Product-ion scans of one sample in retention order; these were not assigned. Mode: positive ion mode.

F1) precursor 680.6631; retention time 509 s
mz,intensity
663.4521,999
607.3848,314
495.2640,173
551.3280,155
680.6731,46

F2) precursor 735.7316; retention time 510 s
mz,intensity
735.7313,999
88.1127,188
630.6113,122
648.6227,82
184.0750,70
630.6241,55
282.2722,52
185.0740,16
718.5421,10
612.6104,10

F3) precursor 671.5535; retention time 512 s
mz,intensity
671.6134,999
671.5610,635
670.6115,124
671.4286,70
671.3760,27
671.4517,15
671.4700,15
671.3168,10
670.5472,7
670.6632,7

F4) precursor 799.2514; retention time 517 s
mz,intensity
799.2523,999
391.2877,174
392.2977,71
790.1877,51
149.0236,41
59.0624,40
177.1104,24
790.0192,13
59.0677,10

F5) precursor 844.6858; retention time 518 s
mz,intensity
844.6789,999
184.0730,140
827.6685,77
786.5924,37
784.4518,21
407.1982,19
827.6305,18
351.1382,17
243.0795,17
771.6124,16
219.1744,14
841.9542,14
659.5861,13
784.5859,12

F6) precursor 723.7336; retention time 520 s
mz,intensity
723.7341,999
88.1130,201
618.6190,179
608.5715,120
663.4433,74
608.6008,65
636.6340,57
706.5093,53
264.2670,50
551.3167,49
607.3891,35
608.5484,26
264.2785,23
607.4133,19

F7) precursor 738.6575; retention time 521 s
mz,intensity
738.6611,999
580.5358,303
100.1133,119
620.6277,76
703.5641,70
623.5260,51
102.1300,41
639.6277,39
579.5303,35
433.2777,30
579.5453,28
619.5170,22

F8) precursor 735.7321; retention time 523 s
mz,intensity
618.6091,999
618.6310,842
735.7211,605
600.6172,583
184.0701,520
264.2677,399
636.6351,338
718.7313,239
185.0701,202
59.0651,166
636.6600,113
282.2903,113
184.0816,111
264.2826,73

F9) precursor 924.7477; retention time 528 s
mz,intensity
924.7473,999
907.5025,136
100.1150,62
907.6811,51
916.1522,34
825.6473,33
337.2755,21

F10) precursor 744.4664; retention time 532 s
mz,intensity
727.5646,999
197.0812,697
744.4662,351
599.5070,245
709.5574,121
645.4767,112
237.1131,91
399.2521,72
577.4200,69
531.4934,66
441.2938,61
163.1495,58
149.1321,52
263.1268,49

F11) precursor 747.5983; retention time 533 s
mz,intensity
747.6003,999
197.0810,238
730.5822,76
356.2746,53
712.5555,50
184.0676,25

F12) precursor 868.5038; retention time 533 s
mz,intensity
599.4992,999
851.4788,539
868.5049,237
810.5993,76

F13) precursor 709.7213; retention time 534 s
mz,intensity
692.4642,999
59.0619,284
277.2144,213
632.6455,170
133.0839,162
633.6434,160
278.2206,148
409.3255,130
580.3399,113
264.2731,108
604.5308,98
121.0649,70
410.3300,69
436.3535,68

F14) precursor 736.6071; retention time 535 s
mz,intensity
736.6046,999
701.5618,521
431.2794,380
179.0004,300
719.5220,188
683.5604,183
701.5964,165
671.3437,136
719.4316,84
599.4984,76
611.2615,67
433.2662,65
719.5671,63
676.4471,61

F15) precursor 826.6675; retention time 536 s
mz,intensity
826.6742,999
663.6142,110
663.6441,79
643.4777,78
766.4732,68
809.4732,52
677.6517,48
677.6267,40
436.3402,38
100.1131,37
88.1143,17
406.2681,12

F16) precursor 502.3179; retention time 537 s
mz,intensity
502.3243,999
485.3299,227
88.1134,167
441.9713,32

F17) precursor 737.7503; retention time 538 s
mz,intensity
579.5390,999
702.5796,679
720.5092,253
178.9972,252
702.5956,157
432.2859,87
684.5759,82
180.0046,70
195.9967,59
720.5528,56
684.5593,55

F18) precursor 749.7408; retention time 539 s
mz,intensity
650.6366,999
651.5273,907
184.0742,880
386.2883,866
632.6160,862
709.3726,783
731.5131,662
650.4630,625
385.2730,601
608.5149,423
632.6475,400
365.2633,374
651.5074,250
630.5318,246

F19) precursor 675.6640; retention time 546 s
mz,intensity
640.6282,999
360.3523,231
675.6650,145

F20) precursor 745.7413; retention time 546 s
mz,intensity
745.7399,999
604.5465,347
601.5333,241
88.1116,203
604.5226,177
599.4946,169
272.9185,125
685.5092,103
680.6105,103
88.0778,92
184.0750,80
591.1728,72

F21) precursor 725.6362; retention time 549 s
mz,intensity
725.6415,999
335.1257,482
413.2650,407
665.4656,131
707.5336,95
88.1135,87
59.0618,74
708.5113,72
665.4875,62
553.3519,42
665.6550,31
335.2219,22

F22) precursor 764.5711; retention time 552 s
mz,intensity
579.5368,999
682.6289,162
623.5154,65
681.6376,41

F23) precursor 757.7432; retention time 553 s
mz,intensity
757.7430,999
100.1129,316
697.5869,122
337.2422,54
338.2457,44
83.0867,22

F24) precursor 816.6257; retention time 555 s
mz,intensity
756.6061,999
696.5845,237
337.2402,111
816.6286,49

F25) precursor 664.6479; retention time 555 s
mz,intensity
664.6443,999
647.4407,345
277.2177,106
177.1175,52
233.1906,51
133.0869,50
496.2647,45
321.2448,40
603.3961,38
552.3268,32
535.3048,30
165.0929,30
608.3959,26
535.3265,26

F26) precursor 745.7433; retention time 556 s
mz,intensity
745.7367,999
88.1122,232
88.0773,89
604.5350,70
679.5944,47
604.5714,10

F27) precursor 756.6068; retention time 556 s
mz,intensity
756.6067,999
696.5891,280
337.2405,237
397.2957,25
416.3001,16
365.1396,15
366.1534,13
483.3586,13
100.1104,12

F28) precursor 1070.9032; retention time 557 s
mz,intensity
680.6171,999
413.2628,753
663.4450,98
436.3251,71
680.4688,55
635.5321,43

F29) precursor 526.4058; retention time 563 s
mz,intensity
526.4151,999
526.2938,283
526.3809,189
526.3407,94
526.4703,94

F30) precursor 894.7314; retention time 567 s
mz,intensity
894.7306,999
100.1127,130
834.5815,10
83.0865,9
819.5521,7

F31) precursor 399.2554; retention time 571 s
mz,intensity
338.9705,999
256.9668,644
399.2529,521
299.1637,285
362.9066,262
197.0794,193
382.3761,161
339.0032,152
353.2571,129
237.1124,63

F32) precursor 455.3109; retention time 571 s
mz,intensity
391.2492,999
334.9859,308

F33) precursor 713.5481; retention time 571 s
mz,intensity
713.5581,999
197.0813,104
468.4157,64
440.3917,46
411.3534,45
467.4021,32
195.1006,21
617.4509,18
523.4775,17
496.4420,16

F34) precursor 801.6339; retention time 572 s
mz,intensity
801.6321,999
219.1745,217
784.5243,74
741.4636,31
184.0702,15
203.1385,11
184.0795,9

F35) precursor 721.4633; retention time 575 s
mz,intensity
721.4739,999
451.2145,112
580.5455,66
579.5203,23
719.1790,17
59.0644,7

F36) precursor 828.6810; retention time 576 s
mz,intensity
645.4883,999
769.4755,945
828.6868,684
438.2040,182
211.0988,53

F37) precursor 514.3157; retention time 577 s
mz,intensity
514.3144,999
88.1172,121
415.2233,110
100.1105,68
349.9898,51
119.0854,30

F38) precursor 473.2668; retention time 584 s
mz,intensity
473.2624,999
413.2696,220
59.0627,100

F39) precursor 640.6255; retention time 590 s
mz,intensity
640.6310,999
367.3558,119
521.5214,87
250.1737,58
88.1135,36
339.2976,35
353.3427,24
250.1596,20
473.3381,14

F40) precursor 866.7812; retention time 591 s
mz,intensity
866.7802,999
806.6010,364
551.5035,359
575.5034,328
779.6351,219
808.5756,212
593.5004,191
849.7117,169
806.5686,159
451.3806,158
521.4536,132
784.5664,122
565.5173,103
781.5659,98

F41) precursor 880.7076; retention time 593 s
mz,intensity
880.7177,999
863.6896,248
197.0799,183
820.4420,84
490.3783,34
535.4781,28
821.5819,23
573.5550,22
793.4570,20
237.1155,19
235.0969,19
798.6434,17
652.5615,15
177.1678,15

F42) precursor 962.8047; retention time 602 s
mz,intensity
962.8043,999
877.7166,280
902.6926,54
927.7938,40
904.7275,40
945.8069,35
927.7802,30
927.8084,30
902.7246,30
954.1750,20
945.7543,20
902.7485,20
59.0636,16
100.1117,14

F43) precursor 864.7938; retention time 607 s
mz,intensity
864.7931,999
806.5474,203
847.7007,182
804.4846,81
777.5734,60
806.5997,41
584.4847,35
88.1121,27
847.6123,21

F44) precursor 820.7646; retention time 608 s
mz,intensity
547.4714,999
575.5010,868
523.4722,738
549.4875,376
521.4545,194
577.5157,74
603.5360,43
803.7061,43

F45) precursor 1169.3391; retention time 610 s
mz,intensity
1169.3324,999
928.7444,40
59.0654,37
1086.5524,29

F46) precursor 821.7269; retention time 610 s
mz,intensity
821.7391,999
550.4893,185
548.4730,180
547.4734,114
524.4737,99
549.4843,94
576.5085,71
578.5204,50
552.5016,49
575.4937,33
522.4485,29
551.4975,28
575.5169,25
804.6040,23

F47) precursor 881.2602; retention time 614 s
mz,intensity
881.2713,999
579.8265,486
599.4797,439
581.8181,162
102.1323,23

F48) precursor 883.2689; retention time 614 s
mz,intensity
883.2786,999
579.8119,179
580.8358,124
611.8785,106
578.8056,69
612.8817,64
600.5273,63
579.8323,41
581.8250,21

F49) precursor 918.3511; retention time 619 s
mz,intensity
613.8915,999
918.3524,934
612.8840,105
614.8967,97

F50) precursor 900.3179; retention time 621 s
mz,intensity
578.5211,999
900.3129,771
601.5225,588
595.8447,472
596.8588,444
626.5236,430
552.5013,425
611.8797,385
603.5334,382
612.8838,345
882.7581,308
551.5112,210
599.4967,196
577.5275,192

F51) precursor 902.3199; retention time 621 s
mz,intensity
902.3259,999
597.8640,746
613.8907,299
602.5258,294
601.5175,266
604.5387,198
603.5383,139
613.8641,85
614.8957,73
596.8597,56
580.5217,55
598.8605,48
579.5241,39
884.7826,39

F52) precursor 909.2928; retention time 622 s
mz,intensity
909.3029,999
604.8424,104
609.8655,97
605.8425,91
608.8593,78
610.8647,73
606.8486,70
611.8915,53
607.8594,52
606.8266,41
609.8966,29
607.8375,23
610.8837,19
606.8386,19

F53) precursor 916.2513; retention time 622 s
mz,intensity
611.8790,999
612.8849,876
613.8903,354
610.8723,114

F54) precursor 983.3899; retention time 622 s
mz,intensity
983.4023,999
88.1130,121
923.2991,69
924.2821,19
923.3265,18
612.8600,17
924.3112,16
925.3456,16
613.8947,9
613.9156,9
612.8949,9
611.8995,9
221.0840,5

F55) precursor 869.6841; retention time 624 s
mz,intensity
782.5558,999

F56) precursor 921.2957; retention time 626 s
mz,intensity
921.2982,999
615.8973,191
616.9008,137
614.8941,113
613.8913,45
633.8637,9

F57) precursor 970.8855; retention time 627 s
mz,intensity
970.8734,999
88.1125,101
845.5540,52
905.6577,46
935.7035,36
821.6086,29
875.6239,15
935.6733,10
875.6030,10
845.5161,10
845.5675,10
621.2928,7
88.0828,6
100.1137,5

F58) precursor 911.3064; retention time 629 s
mz,intensity
911.3069,999
607.8531,197
609.8646,163
606.8500,161
608.8558,146
610.8621,64
612.8846,54
611.8866,40
610.8889,25
613.8923,25
611.8594,22
905.7488,14
908.3907,8

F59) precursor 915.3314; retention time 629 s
mz,intensity
915.3332,999
611.8786,383
610.8724,370
612.8846,257
613.8919,101
609.8690,38

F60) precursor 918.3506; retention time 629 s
mz,intensity
918.3488,999
613.8898,979
612.8824,105
614.8942,95

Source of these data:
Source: Rattus norvegicus
Material: isolated skeletal muscle mitochondria (gastrocnemius)
Strain: low capacity runner (LCR)
Method: positive mode
Treatment: rest (no exercise)
Dataset: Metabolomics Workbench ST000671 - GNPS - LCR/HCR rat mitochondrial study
